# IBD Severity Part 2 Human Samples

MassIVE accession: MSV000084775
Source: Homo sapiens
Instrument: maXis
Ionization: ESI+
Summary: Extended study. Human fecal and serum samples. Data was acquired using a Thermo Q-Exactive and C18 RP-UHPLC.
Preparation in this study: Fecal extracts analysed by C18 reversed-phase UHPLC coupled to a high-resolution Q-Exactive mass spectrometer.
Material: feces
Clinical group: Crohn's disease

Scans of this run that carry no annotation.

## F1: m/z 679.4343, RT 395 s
- (679.352 3)
- (679.426 100)

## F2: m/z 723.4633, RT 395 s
- (155.069 100)
- (464.132 98)

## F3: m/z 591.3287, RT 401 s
- (180.102 45)
- (181.103 5)
- (299.140 11)
- (300.137 4)
- (301.155 100)
- (302.157 19)
- (303.171 16)
- (304.171 4)
- (466.235 14)
- (467.233 6)

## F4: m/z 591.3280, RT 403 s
- (124.076 3)
- (180.102 36)
- (181.105 4)
- (299.142 4)
- (301.155 100)
- (302.160 18)
- (303.169 17)
- (304.176 4)
- (466.232 10)
- (467.237 2)

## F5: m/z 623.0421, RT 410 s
- (393.971 15)
- (413.975 12)
- (415.973 13)
- (455.989 15)
- (457.987 9)
- (475.993 17)
- (477.990 36)
- (540.005 100)
- (541.005 12)
- (558.017 32)

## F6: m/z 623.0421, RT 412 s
- (331.951 6)
- (393.969 17)
- (413.974 13)
- (415.971 9)
- (455.988 15)
- (475.996 12)
- (477.992 35)
- (540.007 100)
- (541.014 9)
- (558.018 30)

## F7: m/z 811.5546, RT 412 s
- (157.026 100)
- (728.708 98)

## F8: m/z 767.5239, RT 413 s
- (501.304 100)

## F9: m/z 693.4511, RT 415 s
- (266.129 97)
- (605.206 100)

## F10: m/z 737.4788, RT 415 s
- (377.312 100)
- (653.611 75)

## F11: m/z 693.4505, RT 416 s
- (663.004 3)
- (693.441 100)

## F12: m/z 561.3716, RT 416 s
- (322.904 40)
- (503.358 100)
- (529.332 30)
